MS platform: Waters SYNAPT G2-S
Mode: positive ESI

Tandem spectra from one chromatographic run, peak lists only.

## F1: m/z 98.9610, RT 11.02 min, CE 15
62.655	999

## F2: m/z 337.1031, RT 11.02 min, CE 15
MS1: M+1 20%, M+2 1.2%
337.105	999
204.097	749
207.149	562
202.078	541
115.034	531
221.074	489
277.899	489
154.932	333
302.173	323
181.056	281
181.864	250
297.099	239
320.255	239
254.238	229
216.854	208
274.805	187
232.829	175

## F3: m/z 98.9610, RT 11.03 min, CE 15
74.874	999
55.978	863
63.004	754
67.059	440
50.056	339
76.976	296
89.980	271
66.901	262

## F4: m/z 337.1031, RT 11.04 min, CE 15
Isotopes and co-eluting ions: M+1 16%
337.101	999
319.049	707
137.130	674
215.033	608
308.232	608
195.028	559
280.086	493
165.032	411
79.053	394
276.090	394
135.053	378
105.030	329
181.081	296
213.825	280
263.108	279
137.061	263
165.163	263

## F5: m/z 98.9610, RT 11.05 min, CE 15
94.620	999
77.065	964
51.491	686

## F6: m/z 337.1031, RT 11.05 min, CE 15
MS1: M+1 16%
121.101	999
307.124	937
337.106	603
312.110	599
133.063	575
179.013	450
279.164	437
115.968	387
251.885	337
148.073	325
215.134	237
219.138	212
95.086	200
190.083	200
254.857	200
118.874	187
142.048	187
168.091	175

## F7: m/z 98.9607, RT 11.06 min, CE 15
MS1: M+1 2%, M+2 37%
52.005	999
59.060	999
89.952	781
57.024	670
73.034	599
74.996	436
70.889	327
96.006	309
89.889	291
77.910	272

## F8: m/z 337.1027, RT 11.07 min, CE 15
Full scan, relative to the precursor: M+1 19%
222.038	999
175.984	517
193.120	432
337.100	361
164.871	330
219.998	305
322.276	254
92.947	237
143.041	212
109.982	186
203.086	169
296.922	169
178.046	161
199.872	161
191.106	152
233.757	152
247.239	127
238.121	119

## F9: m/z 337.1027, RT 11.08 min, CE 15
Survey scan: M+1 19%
215.061	999
177.948	532
211.103	402
337.100	350
75.954	311
329.654	285
236.821	234
255.139	208
255.200	208
205.773	195
205.811	195
237.115	195
257.002	195

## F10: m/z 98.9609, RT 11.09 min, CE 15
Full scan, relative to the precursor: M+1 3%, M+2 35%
56.027	999
85.951	593
93.953	225
82.106	173
92.897	158
56.966	143
70.990	113
95.112	113

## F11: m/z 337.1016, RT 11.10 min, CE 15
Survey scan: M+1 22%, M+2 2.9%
320.843	999
321.166	815
213.911	710
120.882	683
154.004	683
299.077	683
312.267	631
168.866	525
166.868	500
133.980	473
95.084	447
194.156	421
280.149	421
332.962	421
171.855	394
187.999	394
237.826	368

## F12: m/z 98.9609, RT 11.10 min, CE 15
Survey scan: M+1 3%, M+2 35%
92.789	999
95.524	678
52.009	535

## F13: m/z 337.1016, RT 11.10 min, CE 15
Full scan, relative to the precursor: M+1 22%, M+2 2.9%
337.100	999
247.102	961
98.001	604
312.112	604
177.093	479
167.068	464
251.069	434
323.089	434
168.998	403
275.201	403
265.240	372
136.878	341
244.225	325
244.243	325
314.185	325
318.857	310
308.159	294
144.960	279
256.816	279
250.239	263
254.798	248
157.890	232

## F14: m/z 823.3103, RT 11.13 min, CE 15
823.309	999
751.292	185
814.633	171
814.725	135
752.294	133
807.145	102
780.880	79
181.109	77
525.115	74
807.212	73
136.104	65
502.690	61
104.081	59
787.610	58
332.191	55
680.268	55
821.512	50
753.296	50
412.275	42
125.094	41
421.235	40
594.280	34

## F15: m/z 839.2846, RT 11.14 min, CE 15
839.282	999
104.083	136
644.048	111
335.906	74
344.808	61
374.652	53
731.843	50
660.426	43
631.357	41
786.900	40
763.810	39
800.198	38
798.119	34
737.536	33
457.343	32
834.402	32
314.182	31
738.438	30
281.262	30
521.093	30
196.145	29
484.294	29

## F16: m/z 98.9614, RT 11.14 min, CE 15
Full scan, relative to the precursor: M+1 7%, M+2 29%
56.031	999
56.398	777

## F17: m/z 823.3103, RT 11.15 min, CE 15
823.307	999
376.244	241
751.285	186
679.269	96
752.290	54
800.465	51
113.063	49
680.265	47
201.902	32
800.910	32
423.118	30
594.216	25
639.227	25
804.997	22
120.080	21
640.233	20
153.085	19
753.305	19
701.914	18
476.245	17
652.149	17
706.543	17

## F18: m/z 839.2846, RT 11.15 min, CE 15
839.281	999
586.813	90
786.649	70
753.391	66
707.351	45
703.825	42
768.265	35
787.173	35
613.478	32
835.034	27
742.297	26
355.981	25
805.736	24
159.092	24
730.419	23
743.235	23
631.343	23
792.686	23
431.725	22
837.399	21
584.300	19
642.641	19

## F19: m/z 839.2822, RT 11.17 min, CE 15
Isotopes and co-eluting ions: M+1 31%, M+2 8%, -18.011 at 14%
839.286	999
411.416	291
816.569	210
831.851	197
829.130	181
434.163	176
747.368	105
188.235	92
836.365	92
59.073	88
105.886	78
308.259	78
788.746	75
765.520	71
670.300	69
795.458	68
765.837	66
814.906	63
453.917	61
761.619	59
347.431	58
313.953	49

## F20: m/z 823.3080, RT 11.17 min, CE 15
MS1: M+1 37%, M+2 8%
823.312	999
396.055	151
751.284	94
390.814	83
752.288	78
751.299	71
711.255	51
715.206	48
628.511	38
752.311	34
679.268	30
590.583	28
173.129	28
113.060	27
623.489	25
326.171	24
678.815	21
689.062	19
493.502	18
458.121	18
674.295	18
392.722	17

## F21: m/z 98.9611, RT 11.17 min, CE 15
77.789	999
74.284	56
77.825	32

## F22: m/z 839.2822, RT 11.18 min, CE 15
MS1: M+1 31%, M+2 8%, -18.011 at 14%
839.285	999
766.946	69
677.155	57
754.564	42
754.139	41
715.910	40
456.187	36
499.136	35
786.748	32
801.074	32
784.691	32
818.014	32
663.688	29
733.384	28
786.312	27
129.101	26
155.082	25
120.078	25
742.035	25
742.554	24
804.383	23
769.390	23

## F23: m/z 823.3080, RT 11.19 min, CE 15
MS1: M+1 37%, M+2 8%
823.310	999
751.284	102
752.292	87
751.298	46
506.192	36
511.277	35
744.900	34
482.264	27
813.631	23
129.101	22
760.641	22
447.804	21
703.432	20
252.140	20
547.337	20
679.268	20
313.269	19
604.557	18
127.090	17
797.109	17
190.060	17
298.176	17

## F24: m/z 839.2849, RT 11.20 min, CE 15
839.283	999
732.919	384
758.794	302
488.784	203
825.523	127
347.780	120
833.174	106
66.013	103
140.119	94
529.305	89
834.630	88
833.996	86
771.586	77
262.053	76
826.908	74
150.822	70
656.768	69
786.644	67
55.067	64
335.850	63
442.757	59
60.016	54

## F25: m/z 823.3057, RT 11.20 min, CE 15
823.313	999
751.284	219
405.260	157
752.289	109
796.105	73
679.272	66
215.773	52
639.246	46
698.686	39
631.145	34
712.266	28
627.461	27
711.248	27
136.077	26
646.872	25
463.918	24
649.271	24
472.195	24
700.767	23
137.076	23
756.036	23
676.028	22

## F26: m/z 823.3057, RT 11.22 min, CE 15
823.309	999
751.287	123
752.291	89
524.603	67
752.307	51
712.255	46
680.269	38
679.275	34
697.712	31
435.771	29
434.163	28
677.918	28
770.361	28
81.033	27
777.850	26
679.639	26
644.791	25
227.090	23
224.837	22
591.758	22
815.462	22
435.252	21

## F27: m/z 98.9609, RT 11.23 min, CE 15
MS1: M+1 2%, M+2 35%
94.865	999
72.070	694
94.957	488
68.017	356
76.973	244
62.910	175
66.048	160
76.019	160
59.029	122
94.071	114
52.919	107

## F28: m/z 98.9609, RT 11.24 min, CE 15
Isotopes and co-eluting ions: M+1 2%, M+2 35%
97.910	999

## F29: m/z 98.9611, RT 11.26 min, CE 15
72.983	999
94.868	705
79.985	623
54.016	516
90.121	488
58.025	407
89.073	407

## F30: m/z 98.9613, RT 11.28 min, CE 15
54.903	999
63.018	949
89.019	226
86.865	215
69.994	163
72.046	118
83.024	75
91.108	71
57.973	69
89.964	69
70.981	64
60.000	62
83.890	62
73.036	62
71.964	60
60.008	45
63.051	40
93.897	38
72.024	37
58.990	32
54.934	30

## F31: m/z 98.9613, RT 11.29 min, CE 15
74.374	999
92.790	526
94.032	333

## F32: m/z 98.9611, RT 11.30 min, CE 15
82.056	999
90.877	853
84.103	779
94.071	634
90.899	556
75.089	512
76.079	512
63.021	439
56.002	366
77.939	365

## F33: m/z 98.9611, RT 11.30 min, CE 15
86.748	999

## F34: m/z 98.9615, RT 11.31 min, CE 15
90.891	999
94.966	662
60.018	326
78.096	285
83.002	285
64.019	235
55.024	194
64.989	143
68.919	143

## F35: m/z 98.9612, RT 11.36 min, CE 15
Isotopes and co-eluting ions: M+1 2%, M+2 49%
50.048	999
52.914	692
62.014	465
59.947	307
91.950	208
80.907	178
75.080	148

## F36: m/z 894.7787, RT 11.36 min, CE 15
307.182	999
220.116	220
623.312	183
567.278	172
816.415	170
872.995	162
208.139	137
878.680	137
822.632	133
683.904	129
717.123	129
739.334	129
509.333	117
187.025	111
729.392	111
594.581	100
623.216	98
316.095	96
654.331	90
676.842	88
552.832	86
848.774	84

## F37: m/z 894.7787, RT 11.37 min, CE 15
775.756	999
416.869	720
811.154	568
414.707	531
849.477	494
567.822	426
788.404	405
553.294	310
674.036	305
353.263	289
226.105	279
122.098	273
889.050	263
507.298	242
144.079	226
397.213	226
888.449	221
506.278	216
189.002	205
727.546	205
211.142	195
861.694	195

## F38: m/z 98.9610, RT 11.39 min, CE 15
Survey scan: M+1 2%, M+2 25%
72.892	999
76.954	625
88.904	439
84.902	373
75.022	288
71.972	177
91.961	177
71.895	159

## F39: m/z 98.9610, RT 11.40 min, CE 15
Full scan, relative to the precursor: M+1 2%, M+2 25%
80.295	999

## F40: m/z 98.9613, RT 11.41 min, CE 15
83.990	999
60.975	964
64.952	896
79.987	819
71.976	792
93.995	792
87.999	716
72.054	620
63.045	551
71.082	511

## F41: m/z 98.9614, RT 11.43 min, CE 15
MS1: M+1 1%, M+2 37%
97.042	999
66.087	996
68.074	905
83.043	737
70.962	637
71.915	570
84.947	522
72.106	502

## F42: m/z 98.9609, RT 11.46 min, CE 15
78.999	999
80.083	449
96.865	376
61.904	362
74.972	362
52.900	342
94.965	319
92.076	275
52.919	230
81.967	203

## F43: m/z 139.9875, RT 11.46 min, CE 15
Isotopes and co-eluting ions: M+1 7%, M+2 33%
100.957	999

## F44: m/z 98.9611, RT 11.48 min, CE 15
56.909	999
50.934	389
74.958	342
53.052	261
64.906	255
59.089	187
96.132	174
87.088	141
78.999	114
75.916	107
50.951	101
54.083	101

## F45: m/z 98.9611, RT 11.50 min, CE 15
89.432	999

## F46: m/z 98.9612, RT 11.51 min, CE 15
69.090	999
73.902	130
82.886	119
86.979	97
72.059	83
73.911	81
80.086	79
54.057	47
66.941	45
78.888	43
73.888	36

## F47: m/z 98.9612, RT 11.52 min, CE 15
59.959	999

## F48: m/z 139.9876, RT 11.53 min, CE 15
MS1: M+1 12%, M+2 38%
100.957	999

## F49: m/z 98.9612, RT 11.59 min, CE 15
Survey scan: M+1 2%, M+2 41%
93.129	999
58.925	453
79.994	413
64.088	223
54.061	200
74.090	200
95.883	200

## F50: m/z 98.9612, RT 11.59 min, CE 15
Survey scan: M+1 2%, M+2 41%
80.616	999
92.546	149
74.350	47

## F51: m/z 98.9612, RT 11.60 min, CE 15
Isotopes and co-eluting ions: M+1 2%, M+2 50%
55.934	999
87.882	812
51.955	791
95.095	583
76.108	479
73.093	458
74.073	395
71.992	348
87.955	333

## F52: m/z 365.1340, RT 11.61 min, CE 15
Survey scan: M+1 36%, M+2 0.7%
365.135	999
285.038	291
214.076	240
281.957	221
157.063	193
306.165	193
175.148	188
153.058	174
228.091	174
189.163	165
161.133	160
176.051	160
224.157	155
348.210	155
260.164	150
279.193	150
304.941	136
225.077	132
295.204	132
105.069	131
81.070	122
224.864	118

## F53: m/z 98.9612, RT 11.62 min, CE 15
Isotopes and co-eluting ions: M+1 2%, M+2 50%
80.971	999
59.204	485
69.709	455

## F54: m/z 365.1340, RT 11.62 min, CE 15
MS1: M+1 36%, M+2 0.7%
178.079	999
365.132	723
135.119	574
357.765	574
95.085	448
150.133	425
347.187	425
93.071	424
169.013	390
116.946	368
145.101	321
219.068	321
228.084	321
313.290	310
358.881	310
325.020	299
339.138	276
131.087	241
161.134	230
107.084	225
129.067	218
173.134	218

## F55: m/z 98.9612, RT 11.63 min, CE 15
70.047	999
72.014	975
50.981	893
79.912	622
82.972	596
65.066	568
78.916	514
88.123	433
83.976	406

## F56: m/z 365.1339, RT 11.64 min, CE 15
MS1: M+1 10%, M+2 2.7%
365.135	999
133.102	212
324.145	191
157.067	182
195.092	182
138.055	169
167.037	135
256.209	135
268.297	135
264.794	126
311.198	122
175.147	121
215.024	113
263.204	100
171.081	96
209.128	91
278.729	91
284.067	91
177.139	87
284.900	87
182.998	82
119.085	78

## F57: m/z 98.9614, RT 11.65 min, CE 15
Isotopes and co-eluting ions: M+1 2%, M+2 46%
72.926	999
85.034	699
80.040	419
83.930	320

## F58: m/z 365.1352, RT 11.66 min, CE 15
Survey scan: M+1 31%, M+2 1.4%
365.136	999
78.894	397
201.166	287
215.181	239
130.083	223
185.126	219
284.085	219
69.033	213
149.130	210
199.854	186
121.100	182
96.044	162
347.050	150
252.094	142
253.122	142
280.144	142
328.142	138
162.877	125
233.227	121
303.931	117
187.149	109
213.154	109

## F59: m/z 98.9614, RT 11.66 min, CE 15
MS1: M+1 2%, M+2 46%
98.317	999

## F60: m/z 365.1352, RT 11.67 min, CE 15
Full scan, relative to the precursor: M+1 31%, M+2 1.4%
365.133	999
107.086	456
262.793	380
240.179	332
152.061	311
105.071	270
138.053	249
254.866	221
226.099	207
311.201	180
322.075	180
109.100	166
160.122	166
161.133	166
126.877	131
143.871	131
254.112	131
327.076	131
209.129	111
153.067	104
168.027	97
197.106	97

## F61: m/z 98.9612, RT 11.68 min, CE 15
56.010	999
69.994	938
58.960	630
78.056	571
82.059	550
57.979	449
77.024	449
88.869	387
80.974	347
67.921	306
84.061	306

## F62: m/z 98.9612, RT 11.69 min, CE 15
80.973	999

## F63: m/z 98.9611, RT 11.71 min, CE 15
69.074	999
82.879	645
61.887	584
82.936	538
52.901	492
79.032	461
66.981	430
67.016	415
53.914	383
69.994	292
91.975	292
82.955	261
71.052	246
85.016	230
